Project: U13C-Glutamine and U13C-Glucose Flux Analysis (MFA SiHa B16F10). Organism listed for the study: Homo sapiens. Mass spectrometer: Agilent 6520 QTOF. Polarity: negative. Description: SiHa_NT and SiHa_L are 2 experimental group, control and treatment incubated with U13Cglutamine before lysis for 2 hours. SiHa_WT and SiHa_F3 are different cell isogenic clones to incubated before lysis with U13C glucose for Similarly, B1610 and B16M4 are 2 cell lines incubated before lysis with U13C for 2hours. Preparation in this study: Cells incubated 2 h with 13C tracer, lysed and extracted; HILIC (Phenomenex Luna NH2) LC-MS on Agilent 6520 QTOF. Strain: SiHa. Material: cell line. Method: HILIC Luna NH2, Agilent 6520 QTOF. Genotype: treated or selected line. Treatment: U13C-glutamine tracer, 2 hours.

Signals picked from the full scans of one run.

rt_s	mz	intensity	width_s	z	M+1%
1407	260.930	3.8e3	9	-	-
1408	338.908	2.2e4	6	-	-
1408	395.879	1.9e4	6	-	-
1408	138.945	3.4e3	7	-	-
1409	430.842	7.1e3	14	-	-
1409	372.875	4.7e3	14	-	-
1409	502.837	3.9e3	202	-	-
1409	354.866	3.9e3	10	-	-
1411	578.816	1.9e4	434	-	-
1413	270.884	3.2e3	10	-	-
1415	519.849	9.0e3	196	-	-
1415	270.881	3.3e3	135	-	-
1415	699.799	3.3e3	336	-	-
1416	439.876	1.0e4	195	-	-
1417	336.899	1.3e5	206	-	-
1417	335.902	3.1e4	205	-	-
1418	440.872	2.1e4	197	1	37
1418	306.077	7.6e3	174	-	-
1419	258.921	2.7e4	205	-	-
1419	517.852	1.0e4	197	-	-
1421	442.870	4.9e3	196	-	-
1421	379.909	3.6e3	173	-	-
1423	354.855	4.2e3	18	-	-
1427	194.905	3.9e3	10	-	-
1432	259.921	5.3e3	44	-	-
1434	338.897	2.4e4	205	-	-
1434	257.925	7.3e3	203	-	-
1435	318.888	9.0e3	204	-	-
1435	194.933	4.6e3	15	-	-
1437	413.858	5.6e3	38	-	-
1439	337.899	3.1e4	206	-	-
1444	560.807	4.0e3	211	-	-
1445	260.919	3.5e3	20	-	-
1445	276.880	3.2e3	116	-	-
1449	194.938	4.8e3	6	-	-
1462	638.783	6.7e3	433	-	-
1463	339.897	4.3e3	204	-	-
1472	260.920	3.6e3	139	-	-
1473	413.852	5.4e3	10	-	-
1474	637.786	3.3e3	414	-	-
1477	259.921	5.0e3	162	-	-
1477	194.933	4.5e3	18	-	-
1495	413.854	5.4e3	4	-	-
1518	413.853	5.8e3	41	-	-
1527	186.974	4.7e3	262	-	-
1537	119.035	2.0e4	5	1	6
1538	1040.037	6.4e3	5	1	25
1545	458.830	6.3e3	202	-	-
1552	533.812	5.8e3	360	-	-
1556	194.937	4.6e3	91	-	-
1560	413.853	5.8e3	8	-	-
1561	473.846	1.4e4	205	-	-
1578	655.794	3.5e3	280	-	-
1579	234.922	1.0e4	180	-	-
1579	596.820	4.8e3	417	-	-
1583	415.874	6.9e3	205	-	-
1587	194.939	3.8e3	18	-	-
1588	477.840	4.7e3	203	-	-
1589	656.793	7.5e3	418	1	52
1593	456.832	2.1e4	202	1	38
1593	413.874	5.5e3	10	-	-
1597	395.869	2.0e4	206	-	-
1598	474.842	5.9e4	203	-	-
1598	260.920	3.2e3	32	-	-
1599	137.937	4.7e3	248	-	-
1600	174.956	2.2e4	248	-	-
1600	535.809	1.1e4	363	-	-
1601	475.842	2.1e4	453	-	-
1601	414.874	2.0e4	204	-	-
1601	476.841	1.7e4	216	-	-
1601	416.873	5.2e3	205	-	-
1601	138.935	4.1e3	240	-	-
1602	412.825	1.9e4	218	-	-
1602	552.818	8.0e3	278	-	-
1602	594.777	6.4e3	187	-	-
1602	455.836	5.8e3	217	-	-
1602	595.794	3.2e3	46	-	-
1603	396.865	8.2e4	204	1	31
1603	536.807	8.0e3	205	1	36
1603	612.786	4.1e3	170	1	46
1605	534.809	2.3e4	365	-	-
1605	490.802	7.8e3	190	-	-
1605	413.872	6.0e3	14	-	-
1605	275.882	3.9e3	224	-	-
1606	399.863	4.3e3	205	-	-
1607	156.946	1.4e4	248	-	-
1607	553.818	3.7e3	204	-	-
1607	194.938	3.4e3	42	-	-
1608	173.958	2.8e4	250	-	-
1608	274.881	1.7e4	240	-	-
1609	172.958	2.6e5	252	-	-
1609	154.948	1.7e5	255	-	-
1609	136.937	4.2e4	259	-	-
1609	430.835	1.3e4	208	1	32
1609	196.905	4.9e3	236	-	-
1609	550.769	3.6e3	155	-	-
1610	370.869	3.3e4	216	1	27
1610	294.890	1.9e4	241	1	17
1610	155.947	1.9e4	253	-	-
1610	311.902	9.2e3	235	-	-
